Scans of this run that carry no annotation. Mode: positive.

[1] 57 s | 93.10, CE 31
#1 57.18 -- 0.073
#2 75.08 -- 1.000

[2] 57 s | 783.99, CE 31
#1 270.88 -- 0.055
#2 289.04 -- 0.055
#3 324.88 -- 1.000
#4 485.58 -- 0.060
#5 486.63 -- 0.784
#6 504.67 -- 0.054
#7 648.88 -- 0.108
#8 666.78 -- 0.056

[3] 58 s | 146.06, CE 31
#1 60.13 -- 0.156
#2 86.11 -- 0.230
#3 87.07 -- 0.925
#4 104.06 -- 0.707
#5 127.09 -- 0.116
#6 128.15 -- 1.000
#7 129.05 -- 0.445

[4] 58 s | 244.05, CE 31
#1 112.17 -- 1.000

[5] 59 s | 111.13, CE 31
#1 55.29 -- 0.094
#2 67.34 -- 0.140
#3 68.29 -- 0.102
#4 69.08 -- 0.124
#5 82.02 -- 0.493
#6 83.18 -- 0.310
#7 84.13 -- 1.000
#8 92.99 -- 0.229
#9 94.12 -- 0.758
#10 110.81 -- 0.087

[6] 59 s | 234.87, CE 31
#1 72.08 -- 0.499
#2 73.21 -- 0.369
#3 118.05 -- 0.499
#4 161.94 -- 0.633
#5 179.15 -- 0.409
#6 187.95 -- 0.433
#7 190.07 -- 0.173
#8 203.87 -- 0.579
#9 216.13 -- 0.832
#10 217.07 -- 1.000

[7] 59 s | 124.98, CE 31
#1 68.15 -- 0.165
#2 69.16 -- 0.166
#3 81.11 -- 0.325
#4 82.26 -- 0.162
#5 96.11 -- 0.202
#6 97.16 -- 0.740
#7 106.06 -- 0.347
#8 107.16 -- 1.000
#9 108.14 -- 0.097
#10 125.09 -- 0.094

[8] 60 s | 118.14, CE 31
#1 72.12 -- 1.000

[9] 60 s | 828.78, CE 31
#1 443.68 -- 1.000
#2 486.83 -- 0.391
#3 608.88 -- 0.253
#4 638.85 -- 0.342
#5 648.10 -- 0.246
#6 665.25 -- 0.606
#7 737.40 -- 0.269
#8 738.32 -- 0.433
#9 785.26 -- 0.172
#10 797.10 -- 0.895

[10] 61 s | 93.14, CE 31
#1 57.11 -- 0.067
#2 75.16 -- 1.000

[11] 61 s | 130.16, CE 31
#1 84.08 -- 1.000
#2 112.05 -- 0.143

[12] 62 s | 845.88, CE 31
#1 325.10 -- 0.433
#2 457.14 -- 0.242
#3 648.55 -- 0.188
#4 649.16 -- 0.353
#5 747.05 -- 0.366
#6 810.86 -- 1.000
#7 811.79 -- 0.420
#8 826.84 -- 0.307
#9 827.66 -- 0.379
#10 828.80 -- 0.931

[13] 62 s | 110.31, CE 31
#1 55.18 -- 0.046
#2 67.29 -- 0.048
#3 68.16 -- 0.040
#4 82.18 -- 0.130
#5 83.12 -- 0.220
#6 93.02 -- 1.000

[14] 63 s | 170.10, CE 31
#1 124.18 -- 1.000
#2 152.99 -- 0.212

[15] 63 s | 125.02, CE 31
#1 69.15 -- 0.072
#2 81.18 -- 0.048
#3 82.15 -- 0.047
#4 84.14 -- 0.052
#5 96.20 -- 0.089
#6 97.06 -- 1.000
#7 98.17 -- 0.073
#8 106.07 -- 0.076
#9 107.13 -- 0.272
#10 125.16 -- 0.066

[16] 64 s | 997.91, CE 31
#1 288.96 -- 0.040
#2 324.96 -- 0.896
#3 450.90 -- 0.034
#4 486.06 -- 0.270
#5 486.79 -- 1.000
#6 504.44 -- 0.042
#7 648.70 -- 0.579
#8 666.65 -- 0.099
#9 810.81 -- 0.076
#10 828.85 -- 0.033

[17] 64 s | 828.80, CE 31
#1 325.06 -- 0.770
#2 440.93 -- 0.283
#3 480.15 -- 0.163
#4 486.52 -- 1.000
#5 640.19 -- 0.146
#6 648.37 -- 0.590
#7 649.03 -- 0.211
#8 666.94 -- 0.249
#9 773.63 -- 0.430
#10 811.14 -- 0.436

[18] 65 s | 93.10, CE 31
#1 57.16 -- 0.114
#2 75.03 -- 1.000

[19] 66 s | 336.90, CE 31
#1 169.17 -- 1.000

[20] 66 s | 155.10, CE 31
#1 107.16 -- 0.092
#2 108.15 -- 0.303
#3 109.13 -- 0.296
#4 136.24 -- 0.077
#5 137.09 -- 1.000
#6 138.07 -- 0.977

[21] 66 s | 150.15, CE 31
#1 104.08 -- 0.328
#2 133.02 -- 1.000

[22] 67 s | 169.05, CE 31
#1 126.12 -- 0.055
#2 141.04 -- 1.000
#3 142.09 -- 0.048
#4 151.08 -- 0.122
#5 152.08 -- 0.237

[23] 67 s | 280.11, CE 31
#1 262.16 -- 1.000

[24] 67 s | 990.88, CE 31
#1 648.65 -- 0.756
#2 649.76 -- 0.411
#3 722.95 -- 0.863
#4 737.24 -- 0.476
#5 808.35 -- 0.752
#6 828.42 -- 0.762
#7 898.13 -- 1.000
#8 905.46 -- 0.563
#9 926.52 -- 0.480
#10 972.83 -- 0.527

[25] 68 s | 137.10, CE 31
#1 65.16 -- 0.122
#2 73.13 -- 0.184
#3 81.14 -- 0.134
#4 90.00 -- 0.081
#5 95.23 -- 0.063
#6 108.12 -- 0.059
#7 109.15 -- 0.033
#8 118.99 -- 1.000
#9 137.02 -- 0.729

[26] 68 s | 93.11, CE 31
#1 57.10 -- 0.115
#2 75.05 -- 1.000

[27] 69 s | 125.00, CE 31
#1 68.08 -- 0.155
#2 69.11 -- 0.171
#3 81.19 -- 0.207
#4 82.09 -- 0.123
#5 96.13 -- 0.082
#6 97.09 -- 0.461
#7 106.13 -- 0.105
#8 107.07 -- 1.000
#9 108.04 -- 0.081
#10 125.14 -- 0.082

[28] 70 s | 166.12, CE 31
#1 120.10 -- 0.045
#2 148.91 -- 1.000

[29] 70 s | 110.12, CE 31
#1 67.14 -- 0.349
#2 68.29 -- 0.084
#3 81.16 -- 0.364
#4 82.15 -- 0.198
#5 83.22 -- 0.287
#6 92.44 -- 0.174
#7 93.14 -- 1.000
#8 94.06 -- 0.040
#9 95.12 -- 0.055
#10 110.33 -- 0.065

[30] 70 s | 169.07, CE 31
#1 107.19 -- 0.069
#2 109.16 -- 0.036
#3 123.21 -- 0.141
#4 126.06 -- 0.034
#5 136.97 -- 0.052
#6 141.04 -- 1.000
#7 142.12 -- 0.041
#8 150.25 -- 0.104
#9 151.07 -- 0.761
#10 152.02 -- 0.200

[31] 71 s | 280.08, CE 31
#1 262.09 -- 1.000

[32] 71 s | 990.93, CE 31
#1 289.02 -- 0.420
#2 325.08 -- 0.490
#3 486.65 -- 1.000
#4 648.85 -- 0.294
#5 704.76 -- 0.314
#6 810.78 -- 0.152
#7 826.15 -- 0.340
#8 938.85 -- 0.775
#9 971.89 -- 0.694
#10 972.74 -- 0.380

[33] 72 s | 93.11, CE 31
#1 57.10 -- 0.083
#2 75.05 -- 1.000

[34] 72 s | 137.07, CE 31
#1 81.20 -- 0.586
#2 90.19 -- 0.348
#3 93.14 -- 0.245
#4 95.10 -- 1.000
#5 100.13 -- 0.385
#6 101.13 -- 0.250
#7 109.11 -- 0.356
#8 118.03 -- 0.241
#9 119.03 -- 0.967
#10 137.10 -- 0.671

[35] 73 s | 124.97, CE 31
#1 68.04 -- 0.132
#2 69.14 -- 0.183
#3 79.12 -- 0.072
#4 81.14 -- 0.194
#5 82.18 -- 0.070
#6 83.15 -- 0.073
#7 96.07 -- 0.107
#8 97.12 -- 0.354
#9 106.02 -- 0.106
#10 107.06 -- 1.000

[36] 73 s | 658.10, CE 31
#1 221.92 -- 0.313
#2 307.27 -- 0.292
#3 491.24 -- 0.361
#4 504.29 -- 0.669
#5 528.10 -- 0.456
#6 529.11 -- 0.305
#7 568.08 -- 0.792
#8 641.38 -- 0.615
#9 644.78 -- 1.000
#10 648.72 -- 0.298

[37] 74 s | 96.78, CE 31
#1 53.89 -- 0.065
#2 55.15 -- 0.294
#3 69.09 -- 0.654
#4 79.19 -- 1.000

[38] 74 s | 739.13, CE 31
#1 313.21 -- 0.526
#2 465.47 -- 0.824
#3 495.78 -- 1.000
#4 559.08 -- 0.561
#5 576.35 -- 0.909
#6 647.78 -- 0.760
#7 656.73 -- 0.573
#8 658.60 -- 0.434
#9 667.99 -- 0.623
#10 702.26 -- 0.261

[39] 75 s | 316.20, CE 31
#1 137.07 -- 1.000
#2 154.06 -- 0.968
#3 298.17 -- 0.140

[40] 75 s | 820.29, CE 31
#1 408.51 -- 0.530
#2 410.31 -- 0.454
#3 487.02 -- 0.681
#4 647.80 -- 0.930
#5 666.37 -- 0.441
#6 729.74 -- 0.827
#7 737.84 -- 1.000
#8 758.98 -- 0.361
#9 770.24 -- 0.391
#10 771.19 -- 0.675

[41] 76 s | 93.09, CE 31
#1 57.07 -- 0.117
#2 75.11 -- 1.000

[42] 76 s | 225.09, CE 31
#1 208.17 -- 1.000

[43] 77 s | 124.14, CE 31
#1 107.08 -- 1.000

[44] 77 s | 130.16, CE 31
#1 84.07 -- 1.000

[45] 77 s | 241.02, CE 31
#1 84.10 -- 0.195
#2 128.16 -- 0.324
#3 144.11 -- 0.161
#4 168.17 -- 0.041
#5 196.08 -- 1.000
#6 197.16 -- 0.112
#7 213.19 -- 0.051
#8 223.05 -- 0.037
#9 224.02 -- 0.043
#10 241.28 -- 0.051

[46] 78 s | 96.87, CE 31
#1 55.20 -- 0.239
#2 57.26 -- 0.108
#3 68.00 -- 0.133
#4 69.17 -- 0.778
#5 79.11 -- 1.000
#6 97.09 -- 0.065

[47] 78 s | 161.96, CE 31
#1 117.13 -- 0.063
#2 120.11 -- 0.075
#3 133.07 -- 0.034
#4 134.16 -- 0.043
#5 143.14 -- 0.090
#6 144.10 -- 1.000
#7 145.12 -- 0.064

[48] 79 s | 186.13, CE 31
#1 140.14 -- 0.268
#2 168.17 -- 0.086
#3 169.10 -- 1.000
#4 170.13 -- 0.038

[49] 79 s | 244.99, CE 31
#1 113.09 -- 1.000

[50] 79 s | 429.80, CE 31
#1 140.24 -- 0.045
#2 169.12 -- 0.161
#3 186.12 -- 1.000
#4 293.94 -- 0.049
#5 341.20 -- 0.328
#6 342.13 -- 0.104
#7 388.05 -- 0.052
#8 412.43 -- 0.058
#9 413.22 -- 0.151
#10 418.77 -- 0.063

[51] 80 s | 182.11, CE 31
#1 136.16 -- 0.249
#2 165.03 -- 1.000

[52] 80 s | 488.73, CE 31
#1 164.10 -- 1.000
#2 165.20 -- 0.106
#3 244.95 -- 0.649
#4 326.10 -- 0.348
#5 327.23 -- 0.049
#6 470.08 -- 0.266
#7 471.26 -- 0.126
#8 472.24 -- 0.046

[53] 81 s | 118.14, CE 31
#1 72.13 -- 0.036
#2 100.21 -- 1.000

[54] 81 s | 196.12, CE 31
#1 164.06 -- 0.050
#2 178.02 -- 1.000
#3 179.13 -- 0.074
#4 196.02 -- 0.300

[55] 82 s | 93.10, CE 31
#1 57.17 -- 0.129
#2 75.04 -- 1.000

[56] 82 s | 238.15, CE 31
#1 178.08 -- 0.047
#2 192.13 -- 0.082
#3 194.10 -- 0.241
#4 202.11 -- 0.031
#5 220.09 -- 1.000
#6 221.09 -- 0.101

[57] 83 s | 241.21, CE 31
#1 84.12 -- 0.193
#2 98.14 -- 0.034
#3 128.14 -- 0.290
#4 144.19 -- 0.142
#5 168.04 -- 0.041
#6 196.09 -- 1.000
#7 197.14 -- 0.103
#8 213.24 -- 0.057
#9 222.10 -- 0.110
#10 241.18 -- 0.052

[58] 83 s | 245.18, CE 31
#1 115.13 -- 0.289
#2 127.20 -- 0.070
#3 157.10 -- 1.000
#4 158.11 -- 0.234
#5 172.12 -- 0.080
#6 175.08 -- 0.941
#7 176.19 -- 0.075
#8 203.22 -- 0.071
#9 214.10 -- 0.875
#10 215.17 -- 0.079

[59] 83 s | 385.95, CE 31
#1 134.13 -- 0.073
#2 250.04 -- 1.000

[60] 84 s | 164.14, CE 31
#1 89.11 -- 0.109
#2 107.11 -- 0.485
#3 117.97 -- 0.253
#4 131.92 -- 1.000
#5 134.02 -- 0.673
#6 137.12 -- 0.224
#7 145.06 -- 0.133
#8 146.14 -- 0.190
#9 147.05 -- 0.092
#10 164.09 -- 0.117

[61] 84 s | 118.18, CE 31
#1 72.11 -- 1.000
#2 76.16 -- 0.038
#3 100.09 -- 0.957

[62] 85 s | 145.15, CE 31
#1 85.14 -- 1.000
#2 86.18 -- 0.066
#3 99.07 -- 0.043
#4 103.12 -- 0.051
#5 127.05 -- 0.522

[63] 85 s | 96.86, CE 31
#1 55.12 -- 0.395
#2 67.18 -- 0.083
#3 69.09 -- 0.968
#4 79.12 -- 1.000

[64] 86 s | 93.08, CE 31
#1 57.07 -- 0.123
#2 75.12 -- 1.000

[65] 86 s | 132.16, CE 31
#1 86.16 -- 1.000

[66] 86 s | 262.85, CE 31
#1 132.05 -- 1.000
#2 173.05 -- 0.121
#3 174.14 -- 0.090
#4 187.05 -- 0.141
#5 216.03 -- 0.113
#6 217.06 -- 0.057
#7 226.07 -- 0.051
#8 230.90 -- 0.318
#9 243.97 -- 0.276
#10 244.97 -- 0.209

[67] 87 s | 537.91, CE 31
#1 244.99 -- 1.000
#2 406.03 -- 0.090
#3 406.81 -- 0.376
#4 529.54 -- 0.032

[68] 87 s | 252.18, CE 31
#1 136.06 -- 0.396
#2 162.10 -- 0.355
#3 188.09 -- 0.060
#4 192.08 -- 0.139
#5 206.04 -- 0.611
#6 207.11 -- 0.050
#7 229.18 -- 0.205
#8 234.07 -- 1.000
#9 235.12 -- 0.132
#10 243.50 -- 0.034

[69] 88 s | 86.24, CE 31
#1 69.08 -- 1.000

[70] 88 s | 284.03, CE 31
#1 152.16 -- 1.000

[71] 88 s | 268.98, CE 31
#1 137.20 -- 1.000

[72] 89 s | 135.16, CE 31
#1 89.13 -- 1.000

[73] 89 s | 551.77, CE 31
#1 284.08 -- 1.000
#2 543.14 -- 0.046

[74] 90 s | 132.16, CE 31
#1 86.10 -- 1.000

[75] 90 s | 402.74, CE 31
#1 137.15 -- 0.066
#2 268.94 -- 0.059
#3 271.01 -- 1.000
#4 272.07 -- 0.085
#5 314.11 -- 0.060
#6 316.11 -- 0.064
#7 329.13 -- 0.145
#8 374.13 -- 0.098
#9 384.31 -- 0.093
#10 385.07 -- 0.116

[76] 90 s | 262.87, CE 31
#1 173.01 -- 0.336
#2 174.18 -- 0.254
#3 187.12 -- 0.281
#4 204.13 -- 0.412
#5 216.00 -- 1.000
#6 217.01 -- 0.260
#7 226.22 -- 0.186
#8 230.93 -- 0.723
#9 244.10 -- 0.408
#10 245.10 -- 0.261

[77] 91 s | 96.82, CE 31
#1 69.43 -- 1.000
#2 79.12 -- 0.284

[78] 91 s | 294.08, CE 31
#1 276.16 -- 1.000

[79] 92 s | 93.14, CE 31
#1 75.07 -- 1.000

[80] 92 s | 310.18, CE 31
#1 98.09 -- 0.037
#2 116.19 -- 0.093
#3 126.06 -- 0.160
#4 195.06 -- 0.305
#5 213.12 -- 1.000

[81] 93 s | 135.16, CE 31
#1 89.12 -- 1.000

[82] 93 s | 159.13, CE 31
#1 99.14 -- 1.000
#2 100.09 -- 0.645
#3 117.10 -- 0.102
#4 141.00 -- 0.215

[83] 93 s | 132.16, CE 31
#1 86.14 -- 1.000

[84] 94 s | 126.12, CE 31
#1 109.10 -- 1.000

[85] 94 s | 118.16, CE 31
#1 72.09 -- 1.000
#2 100.05 -- 0.108

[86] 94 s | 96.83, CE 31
#1 55.11 -- 0.501
#2 67.25 -- 0.101
#3 68.06 -- 0.040
#4 69.15 -- 0.752
#5 79.16 -- 1.000

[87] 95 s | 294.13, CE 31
#1 276.16 -- 1.000

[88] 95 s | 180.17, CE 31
#1 110.12 -- 0.203
#2 133.12 -- 0.217
#3 134.18 -- 0.295
#4 135.11 -- 0.355
#5 137.17 -- 1.000
#6 138.11 -- 0.109
#7 162.09 -- 0.418
#8 163.12 -- 0.632
#9 165.05 -- 0.082
#10 180.09 -- 0.598

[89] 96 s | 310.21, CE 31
#1 98.15 -- 0.039
#2 116.10 -- 0.103
#3 126.05 -- 0.156
#4 195.03 -- 0.302
#5 213.10 -- 1.000
#6 214.09 -- 0.038

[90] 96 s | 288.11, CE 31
#1 270.13 -- 1.000

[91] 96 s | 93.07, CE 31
#1 57.13 -- 0.113
#2 75.04 -- 1.000

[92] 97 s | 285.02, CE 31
#1 153.12 -- 1.000

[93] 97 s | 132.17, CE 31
#1 86.13 -- 1.000

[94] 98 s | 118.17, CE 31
#1 72.11 -- 1.000
#2 100.01 -- 0.073

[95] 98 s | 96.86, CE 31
#1 55.18 -- 0.679
#2 67.09 -- 0.087
#3 68.49 -- 0.187
#4 69.18 -- 0.961
#5 79.13 -- 1.000
#6 97.05 -- 0.049

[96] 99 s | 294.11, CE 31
#1 276.15 -- 1.000

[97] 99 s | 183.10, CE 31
#1 105.13 -- 0.031
#2 126.13 -- 0.053
#3 134.26 -- 0.033
#4 135.17 -- 0.087
#5 136.13 -- 0.206
#6 137.18 -- 0.046
#7 155.03 -- 1.000
#8 156.14 -- 0.070
#9 164.05 -- 0.191
#10 165.09 -- 0.073

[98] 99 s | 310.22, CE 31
#1 98.14 -- 0.036
#2 116.10 -- 0.096
#3 126.04 -- 0.166
#4 195.03 -- 0.318
#5 213.11 -- 1.000
#6 214.20 -- 0.031

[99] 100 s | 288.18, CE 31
#1 270.13 -- 1.000

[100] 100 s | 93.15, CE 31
#1 57.08 -- 0.121
#2 75.11 -- 1.000

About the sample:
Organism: Rattus norvegicus
Instrument: Thermo Q Exactive Orbitrap
Method: positive mode, reversed phase C18-PFP
Material: brain tissue
Run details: chromatography: Reversed phase; ACE Excel 2 C18-PFP (100 x 2.1mm, 2um)
Title: Cocaine administration and withdrawal
